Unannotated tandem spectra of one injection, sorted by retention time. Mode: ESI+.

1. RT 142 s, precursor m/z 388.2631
Mz 115.040 Int 18
Mz 128.059 Int 12
Mz 133.082 Int 14
Mz 164.107 Int 15
Mz 177.111 Int 32
Mz 195.116 Int 15
Mz 225.143 Int 12
Mz 229.114 Int 14
Mz 236.138 Int 12
Mz 242.155 Int 13
Mz 254.158 Int 17
Mz 255.101 Int 14
Mz 267.994 Int 15
Mz 270.999 Int 12
Mz 283.169 Int 15
Mz 291.173 Int 17
Mz 326.191 Int 15
Mz 327.216 Int 14
Mz 328.214 Int 14
Mz 371.224 Int 100
Mz 372.230 Int 43
Mz 386.290 Int 16

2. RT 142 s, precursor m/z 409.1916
Mz 167.050 Int 92
Mz 190.120 Int 70
Mz 198.150 Int 51
Mz 209.079 Int 85
Mz 217.050 Int 66
Mz 226.070 Int 97
Mz 234.072 Int 84
Mz 235.093 Int 77
Mz 245.059 Int 61
Mz 281.064 Int 100
Mz 295.067 Int 69
Mz 313.989 Int 72
Mz 319.973 Int 92
Mz 320.045 Int 57
Mz 341.230 Int 54
Mz 348.312 Int 74
Mz 363.056 Int 69
Mz 390.372 Int 75
Mz 391.195 Int 62
Mz 393.844 Int 59
Mz 407.130 Int 48
Mz 407.307 Int 66

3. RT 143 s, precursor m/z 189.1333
Mz 116.060 Int 82
Mz 116.956 Int 100
Mz 123.080 Int 73
Mz 125.033 Int 62
Mz 141.088 Int 71
Mz 142.085 Int 62
Mz 145.092 Int 50
Mz 145.925 Int 66
Mz 149.964 Int 88
Mz 157.047 Int 93
Mz 158.093 Int 79
Mz 169.085 Int 57
Mz 170.972 Int 55
Mz 171.094 Int 77
Mz 187.135 Int 66

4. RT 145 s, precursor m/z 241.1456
Mz 95.083 Int 57
Mz 107.086 Int 100
Mz 109.070 Int 47
Mz 119.079 Int 45
Mz 128.982 Int 47
Mz 132.098 Int 48
Mz 133.124 Int 16
Mz 155.023 Int 58
Mz 168.065 Int 47
Mz 174.198 Int 22
Mz 181.041 Int 16
Mz 195.066 Int 34
Mz 197.125 Int 90
Mz 205.129 Int 34
Mz 207.098 Int 48
Mz 222.090 Int 36
Mz 223.129 Int 47
Mz 225.125 Int 86
Mz 239.080 Int 50
Mz 239.120 Int 55

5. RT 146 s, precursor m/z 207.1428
Mz 98.973 Int 94
Mz 109.064 Int 94
Mz 165.118 Int 100
Mz 170.008 Int 65
Mz 171.107 Int 88
Mz 179.006 Int 69
Mz 205.081 Int 94

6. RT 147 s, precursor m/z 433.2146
Mz 130.997 Int 89
Mz 137.056 Int 72
Mz 139.041 Int 79
Mz 148.987 Int 30
Mz 153.062 Int 89
Mz 159.071 Int 70
Mz 216.924 Int 57
Mz 263.051 Int 100
Mz 280.074 Int 64
Mz 292.076 Int 57
Mz 292.165 Int 32
Mz 300.214 Int 49
Mz 317.096 Int 77
Mz 331.249 Int 53
Mz 351.112 Int 21
Mz 354.147 Int 13
Mz 355.091 Int 81
Mz 386.164 Int 36
Mz 406.090 Int 85
Mz 412.981 Int 68

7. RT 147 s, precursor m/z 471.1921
Mz 137.021 Int 59
Mz 151.037 Int 100
Mz 155.070 Int 65
Mz 171.149 Int 64
Mz 181.044 Int 59
Mz 213.119 Int 68
Mz 234.084 Int 54
Mz 241.140 Int 54
Mz 244.094 Int 61
Mz 267.154 Int 68
Mz 285.162 Int 61
Mz 313.072 Int 73
Mz 326.971 Int 57
Mz 339.196 Int 54
Mz 353.020 Int 54
Mz 370.139 Int 53
Mz 413.277 Int 72
Mz 455.256 Int 58
Mz 467.128 Int 55
Mz 468.359 Int 58
Mz 469.174 Int 54
Mz 469.255 Int 61

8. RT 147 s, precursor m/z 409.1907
Mz 109.064 Int 81
Mz 117.016 Int 63
Mz 200.099 Int 63
Mz 210.954 Int 62
Mz 230.254 Int 88
Mz 239.111 Int 75
Mz 250.071 Int 73
Mz 251.096 Int 92
Mz 253.283 Int 69
Mz 265.115 Int 77
Mz 268.078 Int 71
Mz 279.109 Int 83
Mz 279.155 Int 71
Mz 290.039 Int 67
Mz 313.316 Int 100
Mz 319.077 Int 88
Mz 380.860 Int 62
Mz 381.097 Int 81
Mz 388.856 Int 79
Mz 390.360 Int 81
Mz 407.194 Int 83
Mz 407.256 Int 73

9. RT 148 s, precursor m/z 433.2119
Mz 119.858 Int 15
Mz 143.002 Int 14
Mz 157.121 Int 13
Mz 181.086 Int 12
Mz 231.128 Int 12
Mz 243.184 Int 12
Mz 256.065 Int 14
Mz 268.039 Int 14
Mz 271.156 Int 16
Mz 302.978 Int 19
Mz 305.106 Int 15
Mz 315.192 Int 12
Mz 321.242 Int 12
Mz 342.079 Int 15
Mz 371.229 Int 12
Mz 379.215 Int 13
Mz 381.128 Int 15
Mz 386.129 Int 14
Mz 410.171 Int 17
Mz 413.240 Int 14
Mz 431.307 Int 13
Mz 433.208 Int 100

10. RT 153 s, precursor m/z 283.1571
Mz 101.054 Int 55
Mz 109.101 Int 69
Mz 115.063 Int 69
Mz 139.107 Int 51
Mz 149.109 Int 68
Mz 153.089 Int 53
Mz 159.138 Int 61
Mz 169.062 Int 60
Mz 171.131 Int 48
Mz 176.050 Int 65
Mz 197.112 Int 48
Mz 215.198 Int 50
Mz 223.102 Int 53
Mz 247.238 Int 60
Mz 249.100 Int 65
Mz 251.085 Int 70
Mz 251.131 Int 55
Mz 265.099 Int 53
Mz 265.138 Int 75
Mz 267.118 Int 50
Mz 267.144 Int 54
Mz 281.137 Int 100

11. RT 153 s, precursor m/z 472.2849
Mz 181.046 Int 25
Mz 184.065 Int 18
Mz 211.055 Int 24
Mz 237.081 Int 17
Mz 261.130 Int 26
Mz 286.057 Int 19
Mz 287.145 Int 19
Mz 307.677 Int 17
Mz 316.083 Int 17
Mz 323.962 Int 17
Mz 394.077 Int 19
Mz 399.170 Int 19
Mz 411.224 Int 19
Mz 412.217 Int 17
Mz 429.177 Int 20
Mz 451.108 Int 19
Mz 453.177 Int 21
Mz 455.248 Int 100
Mz 456.256 Int 22
Mz 457.117 Int 18
Mz 469.187 Int 19
Mz 470.165 Int 24

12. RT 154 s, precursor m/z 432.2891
Mz 123.042 Int 8
Mz 133.085 Int 11
Mz 148.141 Int 8
Mz 175.092 Int 8
Mz 177.107 Int 8
Mz 181.086 Int 7
Mz 197.165 Int 7
Mz 219.060 Int 8
Mz 221.137 Int 18
Mz 233.081 Int 9
Mz 263.068 Int 8
Mz 266.165 Int 8
Mz 285.126 Int 8
Mz 311.206 Int 7
Mz 343.067 Int 7
Mz 360.905 Int 7
Mz 391.108 Int 7
Mz 407.186 Int 7
Mz 414.739 Int 8
Mz 415.254 Int 100
Mz 416.252 Int 19
Mz 417.255 Int 10

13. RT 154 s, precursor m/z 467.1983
Mz 132.084 Int 64
Mz 133.048 Int 95
Mz 143.043 Int 66
Mz 145.013 Int 77
Mz 153.128 Int 71
Mz 191.070 Int 74
Mz 200.102 Int 90
Mz 207.041 Int 69
Mz 215.067 Int 57
Mz 232.974 Int 66
Mz 239.132 Int 77
Mz 272.916 Int 67
Mz 283.166 Int 64
Mz 291.081 Int 77
Mz 328.177 Int 100
Mz 351.131 Int 71
Mz 371.220 Int 82
Mz 402.741 Int 67
Mz 417.064 Int 77
Mz 425.516 Int 67
Mz 449.174 Int 61
Mz 465.285 Int 77

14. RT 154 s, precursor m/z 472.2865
Mz 108.025 Int 12
Mz 112.092 Int 12
Mz 155.070 Int 16
Mz 156.031 Int 12
Mz 177.107 Int 13
Mz 209.082 Int 12
Mz 215.146 Int 12
Mz 247.101 Int 12
Mz 267.144 Int 15
Mz 282.139 Int 14
Mz 305.152 Int 13
Mz 306.139 Int 12
Mz 319.059 Int 12
Mz 382.703 Int 16
Mz 383.081 Int 12
Mz 399.138 Int 14
Mz 425.060 Int 12
Mz 455.247 Int 100
Mz 455.659 Int 15
Mz 456.253 Int 29
Mz 457.248 Int 14
Mz 459.857 Int 15

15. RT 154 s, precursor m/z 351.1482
Mz 120.076 Int 84
Mz 121.066 Int 84
Mz 134.044 Int 63
Mz 148.116 Int 60
Mz 161.060 Int 75
Mz 207.113 Int 82
Mz 218.169 Int 63
Mz 235.151 Int 65
Mz 267.154 Int 56
Mz 278.139 Int 47
Mz 279.169 Int 63
Mz 292.131 Int 70
Mz 293.101 Int 67
Mz 321.067 Int 100
Mz 322.921 Int 54
Mz 331.119 Int 82
Mz 332.014 Int 26
Mz 349.235 Int 63

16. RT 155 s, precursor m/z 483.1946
Mz 106.050 Int 65
Mz 117.931 Int 71
Mz 122.035 Int 70
Mz 124.089 Int 68
Mz 173.002 Int 79
Mz 221.062 Int 76
Mz 223.082 Int 76
Mz 228.121 Int 68
Mz 255.101 Int 65
Mz 265.086 Int 81
Mz 285.105 Int 87
Mz 301.115 Int 76
Mz 315.118 Int 100
Mz 321.099 Int 76
Mz 363.041 Int 76
Mz 402.262 Int 68
Mz 422.156 Int 70
Mz 429.738 Int 79
Mz 449.765 Int 82
Mz 455.294 Int 82
Mz 462.884 Int 75
Mz 468.239 Int 89

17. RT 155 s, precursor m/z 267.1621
Mz 78.105 Int 83
Mz 123.082 Int 89
Mz 123.115 Int 83
Mz 127.010 Int 76
Mz 157.064 Int 72
Mz 158.985 Int 80
Mz 176.996 Int 100
Mz 191.090 Int 96
Mz 193.065 Int 96
Mz 205.021 Int 94
Mz 207.130 Int 78
Mz 208.102 Int 76
Mz 210.128 Int 67
Mz 213.142 Int 96
Mz 214.140 Int 72
Mz 220.057 Int 93
Mz 221.047 Int 72
Mz 221.157 Int 74
Mz 249.138 Int 69
Mz 257.047 Int 83
Mz 265.100 Int 93
Mz 265.136 Int 94

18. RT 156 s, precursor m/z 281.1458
Mz 109.101 Int 58
Mz 162.066 Int 36
Mz 164.146 Int 34
Mz 173.131 Int 50
Mz 175.024 Int 50
Mz 177.089 Int 14
Mz 185.096 Int 40
Mz 187.094 Int 39
Mz 199.165 Int 35
Mz 199.803 Int 54
Mz 213.183 Int 47
Mz 222.143 Int 45
Mz 241.094 Int 33
Mz 241.898 Int 44
Mz 250.283 Int 17
Mz 252.125 Int 44
Mz 262.065 Int 46
Mz 263.135 Int 44
Mz 263.836 Int 39
Mz 265.147 Int 100
Mz 278.700 Int 49
Mz 279.117 Int 31

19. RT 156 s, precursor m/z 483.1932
Mz 111.974 Int 66
Mz 123.040 Int 85
Mz 137.059 Int 66
Mz 167.073 Int 54
Mz 247.019 Int 56
Mz 251.064 Int 51
Mz 265.082 Int 61
Mz 269.138 Int 54
Mz 283.146 Int 50
Mz 297.113 Int 100
Mz 298.121 Int 55
Mz 315.751 Int 47
Mz 331.068 Int 47
Mz 333.092 Int 50
Mz 338.079 Int 47
Mz 365.198 Int 49
Mz 391.186 Int 50
Mz 397.105 Int 47
Mz 449.284 Int 55
Mz 449.503 Int 54
Mz 470.528 Int 54
Mz 480.257 Int 50

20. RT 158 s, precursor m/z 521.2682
Mz 111.995 Int 49
Mz 137.058 Int 52
Mz 193.087 Int 49
Mz 211.127 Int 88
Mz 219.078 Int 59
Mz 225.149 Int 49
Mz 243.063 Int 64
Mz 269.076 Int 75
Mz 277.084 Int 61
Mz 281.139 Int 51
Mz 284.179 Int 53
Mz 289.165 Int 49
Mz 290.168 Int 49
Mz 295.152 Int 52
Mz 343.775 Int 62
Mz 368.197 Int 49
Mz 399.966 Int 58
Mz 439.229 Int 49
Mz 441.677 Int 64
Mz 471.159 Int 52
Mz 518.299 Int 100
Mz 519.312 Int 56

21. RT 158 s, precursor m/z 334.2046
Mz 111.902 Int 30
Mz 129.068 Int 22
Mz 141.093 Int 22
Mz 147.073 Int 27
Mz 160.132 Int 91
Mz 165.088 Int 24
Mz 175.072 Int 67
Mz 201.116 Int 22
Mz 215.136 Int 55
Mz 216.127 Int 23
Mz 218.113 Int 26
Mz 229.152 Int 37
Mz 243.088 Int 23
Mz 247.164 Int 100
Mz 248.167 Int 31
Mz 271.157 Int 24
Mz 275.021 Int 24
Mz 280.170 Int 24
Mz 316.186 Int 63
Mz 317.192 Int 22
Mz 319.119 Int 26
Mz 334.209 Int 23

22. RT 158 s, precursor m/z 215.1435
Mz 92.857 Int 27
Mz 120.056 Int 45
Mz 154.120 Int 100
Mz 155.102 Int 40
Mz 167.065 Int 27
Mz 172.134 Int 32
Mz 173.135 Int 40
Mz 181.081 Int 18
Mz 191.180 Int 15
Mz 192.998 Int 25
Mz 195.091 Int 25
Mz 196.099 Int 28
Mz 197.129 Int 38
Mz 213.107 Int 37
Mz 215.140 Int 37

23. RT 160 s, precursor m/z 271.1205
Mz 109.064 Int 100
Mz 127.039 Int 87
Mz 133.101 Int 68
Mz 135.113 Int 90
Mz 158.091 Int 65
Mz 171.081 Int 67
Mz 176.972 Int 72
Mz 183.098 Int 67
Mz 193.120 Int 75
Mz 207.104 Int 93
Mz 208.044 Int 68
Mz 213.110 Int 67
Mz 225.086 Int 88
Mz 229.066 Int 83
Mz 237.111 Int 67
Mz 239.141 Int 90
Mz 240.297 Int 95
Mz 253.093 Int 72
Mz 256.087 Int 65
Mz 256.317 Int 65
Mz 269.130 Int 85
Mz 269.168 Int 82

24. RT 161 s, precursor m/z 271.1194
Mz 88.113 Int 21
Mz 105.081 Int 29
Mz 117.089 Int 25
Mz 135.041 Int 28
Mz 179.033 Int 26
Mz 181.057 Int 25
Mz 189.128 Int 24
Mz 196.782 Int 21
Mz 211.082 Int 21
Mz 213.037 Int 24
Mz 217.123 Int 23
Mz 225.283 Int 27
Mz 229.219 Int 22
Mz 232.100 Int 29
Mz 235.125 Int 25
Mz 239.077 Int 23
Mz 251.122 Int 31
Mz 254.246 Int 35
Mz 269.127 Int 41
Mz 269.166 Int 28
Mz 269.223 Int 23
Mz 271.117 Int 100

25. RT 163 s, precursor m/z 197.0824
Mz 132.982 Int 41
Mz 139.011 Int 100
Mz 153.047 Int 89
Mz 179.091 Int 90
Mz 179.123 Int 84
Mz 190.084 Int 61
Mz 195.069 Int 67
Mz 195.132 Int 69

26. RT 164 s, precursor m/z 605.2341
Mz 102.056 Int 40
Mz 132.072 Int 35
Mz 147.043 Int 34
Mz 189.046 Int 35
Mz 249.111 Int 63
Mz 250.114 Int 100
Mz 257.133 Int 33
Mz 305.144 Int 33
Mz 307.146 Int 44
Mz 379.765 Int 45
Mz 417.084 Int 42
Mz 417.141 Int 37
Mz 557.684 Int 35
Mz 582.290 Int 41
Mz 587.319 Int 37
Mz 587.353 Int 62
Mz 591.096 Int 36
Mz 602.216 Int 61
Mz 602.317 Int 34
Mz 602.453 Int 43
Mz 602.708 Int 63
Mz 603.200 Int 84

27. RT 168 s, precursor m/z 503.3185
Mz 111.101 Int 39
Mz 127.041 Int 39
Mz 133.000 Int 38
Mz 133.086 Int 99
Mz 134.085 Int 40
Mz 155.003 Int 36
Mz 177.110 Int 100
Mz 178.115 Int 39
Mz 221.138 Int 96
Mz 239.150 Int 38
Mz 241.155 Int 38
Mz 301.871 Int 41
Mz 309.185 Int 38
Mz 315.083 Int 36
Mz 329.075 Int 41
Mz 347.274 Int 36
Mz 374.066 Int 39
Mz 387.209 Int 41
Mz 439.771 Int 47
Mz 446.272 Int 38
Mz 459.278 Int 40
Mz 468.122 Int 39

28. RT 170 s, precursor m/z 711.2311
Mz 136.079 Int 69
Mz 195.088 Int 77
Mz 258.005 Int 66
Mz 270.063 Int 61
Mz 281.962 Int 61
Mz 322.123 Int 64
Mz 325.088 Int 100
Mz 347.118 Int 83
Mz 351.142 Int 76
Mz 371.132 Int 67
Mz 383.194 Int 69
Mz 438.108 Int 63
Mz 441.242 Int 59
Mz 457.100 Int 69
Mz 482.120 Int 64
Mz 536.233 Int 87
Mz 540.703 Int 79
Mz 654.174 Int 59
Mz 702.026 Int 74
Mz 709.094 Int 66
Mz 709.290 Int 74
Mz 709.369 Int 61

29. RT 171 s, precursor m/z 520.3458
Mz 89.059 Int 52
Mz 93.986 Int 47
Mz 133.085 Int 47
Mz 151.037 Int 42
Mz 190.098 Int 44
Mz 195.114 Int 42
Mz 211.136 Int 46
Mz 213.002 Int 40
Mz 219.101 Int 60
Mz 222.135 Int 40
Mz 226.115 Int 43
Mz 265.092 Int 47
Mz 280.154 Int 41
Mz 282.149 Int 42
Mz 339.152 Int 42
Mz 371.224 Int 46
Mz 387.903 Int 43
Mz 479.498 Int 58
Mz 490.098 Int 57
Mz 503.304 Int 100
Mz 504.301 Int 84
Mz 518.284 Int 47

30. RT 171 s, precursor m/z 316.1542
Mz 99.041 Int 83
Mz 100.047 Int 76
Mz 178.068 Int 88
Mz 183.071 Int 68
Mz 193.009 Int 86
Mz 199.132 Int 92
Mz 211.074 Int 76
Mz 213.180 Int 92
Mz 225.095 Int 88
Mz 229.039 Int 76
Mz 237.053 Int 71
Mz 237.188 Int 88
Mz 252.128 Int 73
Mz 259.965 Int 75
Mz 282.062 Int 100
Mz 289.047 Int 75
Mz 297.172 Int 81
Mz 308.096 Int 80
Mz 314.089 Int 92
Mz 314.188 Int 83
Mz 314.219 Int 92
Mz 314.306 Int 70

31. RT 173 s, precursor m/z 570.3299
Mz 130.058 Int 59
Mz 154.053 Int 69
Mz 241.997 Int 49
Mz 249.117 Int 100
Mz 331.177 Int 49
Mz 343.107 Int 62
Mz 346.103 Int 52
Mz 371.178 Int 49
Mz 377.113 Int 53
Mz 382.042 Int 51
Mz 392.218 Int 67
Mz 399.301 Int 57
Mz 407.158 Int 49
Mz 447.173 Int 56
Mz 472.062 Int 78
Mz 494.243 Int 51
Mz 518.274 Int 67
Mz 535.109 Int 52
Mz 536.201 Int 52
Mz 547.863 Int 53
Mz 567.099 Int 52
Mz 568.304 Int 54

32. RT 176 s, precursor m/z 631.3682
Mz 166.084 Int 48
Mz 173.083 Int 52
Mz 177.113 Int 50
Mz 195.127 Int 51
Mz 207.995 Int 54
Mz 223.164 Int 50
Mz 242.963 Int 58
Mz 261.134 Int 76
Mz 299.100 Int 45
Mz 312.168 Int 48
Mz 327.190 Int 47
Mz 343.151 Int 47
Mz 349.177 Int 100
Mz 366.171 Int 63
Mz 379.156 Int 45
Mz 419.228 Int 45
Mz 514.601 Int 48
Mz 547.699 Int 55
Mz 569.504 Int 54
Mz 624.018 Int 60
Mz 629.308 Int 52
Mz 629.469 Int 63

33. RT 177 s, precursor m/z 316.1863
Mz 133.087 Int 74
Mz 144.078 Int 31
Mz 170.998 Int 29
Mz 177.112 Int 52
Mz 185.109 Int 31
Mz 187.116 Int 33
Mz 197.108 Int 28
Mz 211.081 Int 27
Mz 219.124 Int 45
Mz 232.124 Int 30
Mz 250.116 Int 27
Mz 253.080 Int 33
Mz 267.082 Int 43
Mz 278.799 Int 30
Mz 279.137 Int 67
Mz 282.122 Int 31
Mz 285.162 Int 30
Mz 297.145 Int 27
Mz 301.097 Int 27
Mz 307.170 Int 100
Mz 308.179 Int 27
Mz 314.263 Int 34

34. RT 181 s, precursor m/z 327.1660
Mz 96.993 Int 29
Mz 121.064 Int 24
Mz 133.064 Int 38
Mz 135.076 Int 27
Mz 137.058 Int 92
Mz 151.074 Int 30
Mz 152.081 Int 27
Mz 159.121 Int 27
Mz 163.075 Int 100
Mz 175.080 Int 24
Mz 208.136 Int 25
Mz 210.079 Int 28
Mz 222.069 Int 24
Mz 261.099 Int 24
Mz 265.108 Int 28
Mz 280.087 Int 28
Mz 282.094 Int 64
Mz 285.280 Int 24
Mz 295.134 Int 40
Mz 296.136 Int 37
Mz 325.204 Int 74
Mz 327.161 Int 84

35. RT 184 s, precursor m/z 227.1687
Mz 99.036 Int 23
Mz 119.092 Int 24
Mz 121.104 Int 26
Mz 123.076 Int 38
Mz 127.077 Int 21
Mz 127.106 Int 26
Mz 127.135 Int 21
Mz 151.114 Int 23
Mz 158.998 Int 24
Mz 165.093 Int 20
Mz 169.124 Int 20
Mz 189.048 Int 24
Mz 191.079 Int 26
Mz 191.147 Int 38
Mz 194.081 Int 21
Mz 194.888 Int 21
Mz 209.154 Int 100
Mz 210.119 Int 23
Mz 210.153 Int 23
Mz 214.090 Int 21
Mz 215.096 Int 23
Mz 227.165 Int 39

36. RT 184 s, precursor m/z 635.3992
Mz 133.085 Int 100
Mz 170.993 Int 52
Mz 176.042 Int 55
Mz 177.110 Int 87
Mz 188.018 Int 88
Mz 201.063 Int 75
Mz 211.061 Int 52
Mz 221.139 Int 52
Mz 267.152 Int 68
Mz 300.065 Int 62
Mz 309.193 Int 56
Mz 353.214 Int 64
Mz 387.091 Int 60
Mz 393.191 Int 71
Mz 415.257 Int 62
Mz 486.206 Int 65
Mz 509.207 Int 55
Mz 543.641 Int 68
Mz 547.322 Int 57
Mz 578.167 Int 64
Mz 593.334 Int 84
Mz 633.270 Int 57

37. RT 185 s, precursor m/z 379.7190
Mz 219.125 Int 7
Mz 230.116 Int 8
Mz 247.101 Int 7
Mz 252.124 Int 12
Mz 274.139 Int 14
Mz 298.176 Int 7
Mz 316.165 Int 6
Mz 334.095 Int 7
Mz 340.187 Int 7
Mz 347.162 Int 9
Mz 347.207 Int 7
Mz 349.183 Int 9
Mz 350.180 Int 7
Mz 360.205 Int 53
Mz 360.698 Int 7
Mz 361.707 Int 8
Mz 368.719 Int 24
Mz 371.196 Int 100
Mz 371.405 Int 6
Mz 371.697 Int 49
Mz 372.200 Int 21
Mz 377.740 Int 12

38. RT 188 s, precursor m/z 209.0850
Mz 103.055 Int 37
Mz 103.997 Int 37
Mz 107.049 Int 40
Mz 117.029 Int 30
Mz 118.043 Int 30
Mz 125.057 Int 34
Mz 134.037 Int 31
Mz 137.024 Int 33
Mz 137.966 Int 34
Mz 149.060 Int 81
Mz 153.030 Int 29
Mz 165.121 Int 32
Mz 167.029 Int 32
Mz 177.055 Int 38
Mz 178.028 Int 29
Mz 178.126 Int 30
Mz 184.085 Int 30
Mz 191.068 Int 32
Mz 193.123 Int 32
Mz 194.056 Int 32
Mz 207.101 Int 37
Mz 209.082 Int 100

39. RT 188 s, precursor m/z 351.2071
Mz 133.088 Int 53
Mz 144.075 Int 56
Mz 150.034 Int 48
Mz 166.094 Int 44
Mz 177.110 Int 45
Mz 195.100 Int 51
Mz 203.034 Int 44
Mz 207.007 Int 65
Mz 217.065 Int 45
Mz 232.061 Int 46
Mz 243.140 Int 69
Mz 287.135 Int 49
Mz 307.132 Int 45
Mz 310.089 Int 71
Mz 314.190 Int 45
Mz 319.186 Int 46
Mz 331.999 Int 45
Mz 334.206 Int 45
Mz 340.718 Int 83
Mz 349.168 Int 83
Mz 349.204 Int 84
Mz 351.209 Int 100

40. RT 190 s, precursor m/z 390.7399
Mz 119.085 Int 38
Mz 133.089 Int 43
Mz 160.126 Int 37
Mz 168.997 Int 40
Mz 199.126 Int 41
Mz 219.128 Int 44
Mz 230.114 Int 39
Mz 241.127 Int 40
Mz 252.128 Int 72
Mz 263.149 Int 51
Mz 274.134 Int 60
Mz 296.090 Int 42
Mz 318.659 Int 51
Mz 338.177 Int 37
Mz 362.223 Int 82
Mz 362.752 Int 44
Mz 363.130 Int 42
Mz 371.231 Int 41
Mz 382.218 Int 100
Mz 383.720 Int 38
Mz 389.150 Int 39
Mz 389.178 Int 53

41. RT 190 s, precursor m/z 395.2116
Mz 83.080 Int 40
Mz 133.084 Int 50
Mz 195.113 Int 38
Mz 211.090 Int 34
Mz 221.136 Int 41
Mz 252.125 Int 35
Mz 263.148 Int 31
Mz 277.094 Int 33
Mz 289.087 Int 32
Mz 305.151 Int 46
Mz 310.661 Int 36
Mz 311.121 Int 38
Mz 321.112 Int 42
Mz 327.190 Int 31
Mz 341.188 Int 34
Mz 360.206 Int 39
Mz 369.137 Int 32
Mz 369.182 Int 34
Mz 382.216 Int 39
Mz 391.186 Int 37
Mz 392.766 Int 35
Mz 393.186 Int 100

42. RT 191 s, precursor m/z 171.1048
Mz 125.095 Int 59
Mz 129.111 Int 100
Mz 129.951 Int 91
Mz 141.060 Int 74
Mz 155.013 Int 61
Mz 169.028 Int 87
Mz 169.085 Int 74

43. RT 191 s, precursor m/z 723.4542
Mz 111.076 Int 66
Mz 127.084 Int 52
Mz 133.089 Int 100
Mz 138.064 Int 48
Mz 139.088 Int 55
Mz 162.054 Int 47
Mz 178.105 Int 48
Mz 183.119 Int 53
Mz 192.065 Int 46
Mz 221.136 Int 50
Mz 227.100 Int 49
Mz 244.128 Int 57
Mz 265.166 Int 52
Mz 301.118 Int 53
Mz 302.103 Int 57
Mz 315.153 Int 46
Mz 343.107 Int 48
Mz 368.067 Int 49
Mz 426.213 Int 51
Mz 459.175 Int 57
Mz 506.172 Int 47
Mz 707.377 Int 50

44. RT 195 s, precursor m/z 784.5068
Mz 93.057 Int 42
Mz 133.090 Int 42
Mz 177.115 Int 38
Mz 229.057 Int 38
Mz 233.107 Int 46
Mz 289.070 Int 38
Mz 305.286 Int 38
Mz 307.153 Int 47
Mz 353.228 Int 43
Mz 367.192 Int 41
Mz 434.175 Int 38
Mz 437.224 Int 38
Mz 453.285 Int 39
Mz 468.169 Int 38
Mz 499.196 Int 78
Mz 550.274 Int 48
Mz 582.198 Int 38
Mz 629.184 Int 38
Mz 757.672 Int 45
Mz 768.459 Int 100
Mz 768.509 Int 57
Mz 782.613 Int 38

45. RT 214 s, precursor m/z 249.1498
Mz 74.897 Int 20
Mz 107.085 Int 29
Mz 115.957 Int 19
Mz 156.075 Int 21
Mz 183.114 Int 18
Mz 183.141 Int 30
Mz 187.156 Int 24
Mz 189.067 Int 21
Mz 195.041 Int 24
Mz 195.180 Int 10
Mz 204.087 Int 15
Mz 212.129 Int 19
Mz 219.089 Int 20
Mz 229.192 Int 16
Mz 241.155 Int 31
Mz 249.148 Int 100

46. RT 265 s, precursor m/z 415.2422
Mz 107.081 Int 57
Mz 133.082 Int 69
Mz 139.031 Int 66
Mz 167.064 Int 60
Mz 168.074 Int 57
Mz 171.098 Int 71
Mz 191.061 Int 59
Mz 204.076 Int 81
Mz 209.070 Int 90
Mz 212.053 Int 76
Mz 217.196 Int 64
Mz 221.137 Int 56
Mz 227.131 Int 56
Mz 235.135 Int 67
Mz 236.088 Int 60
Mz 251.044 Int 64
Mz 263.128 Int 76
Mz 294.150 Int 70
Mz 321.140 Int 73
Mz 392.165 Int 77
Mz 397.222 Int 80
Mz 399.230 Int 100

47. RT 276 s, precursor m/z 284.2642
Mz 92.061 Int 40
Mz 93.064 Int 32
Mz 125.090 Int 38
Mz 141.050 Int 39
Mz 147.052 Int 32
Mz 160.988 Int 46
Mz 166.980 Int 36
Mz 181.137 Int 40
Mz 192.092 Int 37
Mz 193.997 Int 43
Mz 195.132 Int 32
Mz 221.052 Int 35
Mz 222.013 Int 48
Mz 223.200 Int 41
Mz 261.124 Int 49
Mz 264.246 Int 40
Mz 265.207 Int 42
Mz 265.244 Int 34
Mz 266.248 Int 100
Mz 267.150 Int 44
Mz 282.153 Int 40
Mz 282.178 Int 64

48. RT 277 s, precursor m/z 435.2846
Mz 124.079 Int 35
Mz 133.087 Int 29
Mz 144.075 Int 38
Mz 177.107 Int 29
Mz 183.062 Int 34
Mz 201.212 Int 29
Mz 227.127 Int 38
Mz 231.061 Int 28
Mz 245.139 Int 27
Mz 246.097 Int 29
Mz 247.131 Int 31
Mz 248.068 Int 27
Mz 285.969 Int 34
Mz 294.823 Int 33
Mz 350.243 Int 29
Mz 352.220 Int 28
Mz 386.417 Int 30
Mz 399.229 Int 31
Mz 409.304 Int 41
Mz 417.250 Int 32
Mz 426.693 Int 32
Mz 433.254 Int 100

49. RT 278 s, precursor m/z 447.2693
Mz 93.071 Int 28
Mz 102.068 Int 35
Mz 124.082 Int 40
Mz 133.086 Int 65
Mz 144.065 Int 43
Mz 151.068 Int 28
Mz 153.069 Int 28
Mz 155.035 Int 43
Mz 193.216 Int 29
Mz 203.153 Int 28
Mz 241.143 Int 49
Mz 245.142 Int 100
Mz 259.165 Int 33
Mz 315.230 Int 32
Mz 349.195 Int 29
Mz 352.701 Int 29
Mz 411.235 Int 32
Mz 429.246 Int 71
Mz 430.253 Int 59
Mz 433.201 Int 31
Mz 445.057 Int 32
Mz 447.269 Int 52

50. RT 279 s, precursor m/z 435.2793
Mz 121.100 Int 72
Mz 179.030 Int 68
Mz 185.095 Int 87
Mz 199.125 Int 68
Mz 200.109 Int 85
Mz 208.107 Int 80
Mz 212.091 Int 90
Mz 271.162 Int 73
Mz 276.160 Int 87
Mz 289.110 Int 72
Mz 289.144 Int 88
Mz 302.126 Int 85
Mz 334.217 Int 70
Mz 375.250 Int 100
Mz 377.182 Int 75
Mz 379.218 Int 70
Mz 399.157 Int 82
Mz 401.216 Int 93
Mz 402.244 Int 90
Mz 415.217 Int 95
Mz 416.721 Int 75
Mz 433.256 Int 93

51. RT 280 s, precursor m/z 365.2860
Mz 112.022 Int 18
Mz 112.951 Int 22
Mz 126.050 Int 26
Mz 139.048 Int 16
Mz 148.050 Int 17
Mz 148.155 Int 16
Mz 167.088 Int 18
Mz 179.176 Int 19
Mz 183.084 Int 17
Mz 214.894 Int 16
Mz 241.229 Int 17
Mz 242.241 Int 17
Mz 243.891 Int 24
Mz 251.206 Int 24
Mz 262.212 Int 100
Mz 263.220 Int 24
Mz 275.195 Int 18
Mz 305.171 Int 17
Mz 307.270 Int 41
Mz 325.650 Int 17
Mz 333.218 Int 18
Mz 363.213 Int 28

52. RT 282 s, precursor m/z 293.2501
Mz 87.059 Int 32
Mz 109.101 Int 34
Mz 121.059 Int 24
Mz 130.046 Int 40
Mz 143.855 Int 33
Mz 151.105 Int 27
Mz 160.131 Int 100
Mz 161.057 Int 27
Mz 161.133 Int 42
Mz 171.141 Int 25
Mz 183.095 Int 24
Mz 193.994 Int 29
Mz 199.049 Int 24
Mz 211.083 Int 29
Mz 235.217 Int 29
Mz 259.890 Int 22
Mz 265.211 Int 28
Mz 273.221 Int 39
Mz 274.215 Int 20
Mz 277.212 Int 33
Mz 280.989 Int 24
Mz 291.161 Int 24

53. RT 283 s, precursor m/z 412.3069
Mz 124.084 Int 61
Mz 153.014 Int 61
Mz 173.135 Int 71
Mz 185.052 Int 56
Mz 191.100 Int 52
Mz 209.152 Int 100
Mz 222.077 Int 66
Mz 240.230 Int 61
Mz 247.137 Int 64
Mz 267.211 Int 53
Mz 303.952 Int 48
Mz 328.086 Int 49
Mz 341.225 Int 51
Mz 349.941 Int 70
Mz 357.095 Int 60
Mz 375.206 Int 49
Mz 378.269 Int 49
Mz 387.216 Int 66
Mz 394.305 Int 61
Mz 395.234 Int 51
Mz 410.295 Int 56
Mz 412.307 Int 64

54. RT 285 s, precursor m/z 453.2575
Mz 124.078 Int 62
Mz 132.076 Int 69
Mz 144.077 Int 91
Mz 152.058 Int 72
Mz 164.924 Int 63
Mz 194.003 Int 89
Mz 195.091 Int 88
Mz 201.133 Int 63
Mz 206.122 Int 88
Mz 215.057 Int 82
Mz 227.130 Int 83
Mz 243.149 Int 74
Mz 258.161 Int 69
Mz 261.987 Int 78
Mz 265.142 Int 68
Mz 322.183 Int 78
Mz 358.899 Int 80
Mz 365.003 Int 77
Mz 369.013 Int 77
Mz 393.205 Int 78
Mz 437.253 Int 65
Mz 451.265 Int 100

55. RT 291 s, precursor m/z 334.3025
Mz 119.081 Int 17
Mz 137.063 Int 20
Mz 147.115 Int 16
Mz 155.107 Int 17
Mz 165.164 Int 15
Mz 195.116 Int 16
Mz 205.018 Int 14
Mz 205.072 Int 15
Mz 212.079 Int 18
Mz 225.050 Int 16
Mz 247.068 Int 18
Mz 269.275 Int 17
Mz 274.133 Int 21
Mz 280.256 Int 17
Mz 285.098 Int 15
Mz 298.268 Int 17
Mz 301.669 Int 15
Mz 303.054 Int 20
Mz 315.156 Int 14
Mz 316.283 Int 100
Mz 317.298 Int 18
Mz 332.237 Int 15

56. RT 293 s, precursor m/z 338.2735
Mz 202.088 Int 77
Mz 229.195 Int 70
Mz 245.008 Int 83
Mz 245.984 Int 79
Mz 246.909 Int 72
Mz 251.067 Int 62
Mz 251.098 Int 57
Mz 252.190 Int 51
Mz 253.086 Int 100
Mz 267.885 Int 55
Mz 274.152 Int 94
Mz 275.092 Int 75
Mz 286.059 Int 98
Mz 290.981 Int 62
Mz 291.134 Int 98
Mz 293.212 Int 79
Mz 295.021 Int 75
Mz 318.209 Int 83
Mz 319.189 Int 57
Mz 336.072 Int 72

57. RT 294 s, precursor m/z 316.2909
Mz 108.078 Int 18
Mz 109.101 Int 15
Mz 110.099 Int 24
Mz 137.098 Int 18
Mz 149.055 Int 16
Mz 183.944 Int 16
Mz 197.186 Int 20
Mz 200.197 Int 15
Mz 214.200 Int 17
Mz 219.201 Int 23
Mz 222.027 Int 15
Mz 227.073 Int 22
Mz 250.252 Int 34
Mz 259.054 Int 17
Mz 263.231 Int 16
Mz 275.192 Int 19
Mz 280.159 Int 15
Mz 280.264 Int 100
Mz 281.259 Int 37
Mz 282.262 Int 15
Mz 299.198 Int 21
Mz 299.274 Int 16

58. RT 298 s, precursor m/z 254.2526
Mz 93.062 Int 77
Mz 104.973 Int 57
Mz 109.109 Int 58
Mz 156.144 Int 52
Mz 163.071 Int 46
Mz 174.085 Int 96
Mz 174.963 Int 71
Mz 178.171 Int 9
Mz 190.097 Int 64
Mz 194.991 Int 49
Mz 234.166 Int 100
Mz 236.232 Int 57
Mz 239.119 Int 41
Mz 239.144 Int 55
Mz 239.193 Int 67
Mz 252.169 Int 67

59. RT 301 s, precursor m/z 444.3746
Mz 118.920 Int 52
Mz 171.096 Int 55
Mz 193.051 Int 44
Mz 231.061 Int 43
Mz 239.982 Int 54
Mz 251.161 Int 56
Mz 257.065 Int 43
Mz 300.151 Int 45
Mz 305.171 Int 49
Mz 308.193 Int 44
Mz 335.146 Int 50
Mz 342.310 Int 54
Mz 342.822 Int 44
Mz 366.982 Int 44
Mz 384.208 Int 50
Mz 401.108 Int 47
Mz 407.205 Int 68
Mz 413.134 Int 46
Mz 414.904 Int 50
Mz 423.796 Int 57
Mz 427.275 Int 49
Mz 442.352 Int 100

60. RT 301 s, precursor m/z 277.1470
Mz 109.099 Int 91
Mz 131.083 Int 78
Mz 159.078 Int 50
Mz 165.138 Int 84
Mz 193.972 Int 71
Mz 200.140 Int 16
Mz 217.129 Int 100
Mz 217.193 Int 52
Mz 233.138 Int 84
Mz 237.141 Int 31
Mz 257.183 Int 78
Mz 257.244 Int 69
Mz 261.227 Int 45
Mz 264.152 Int 71
Mz 275.056 Int 67
Mz 275.126 Int 83
Mz 275.155 Int 81
Mz 275.202 Int 79

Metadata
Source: Homo sapiens
Instrument: maXis
Clinical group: healthy
Extract: ethanol-water (1:1)
Material: skin swab
Method: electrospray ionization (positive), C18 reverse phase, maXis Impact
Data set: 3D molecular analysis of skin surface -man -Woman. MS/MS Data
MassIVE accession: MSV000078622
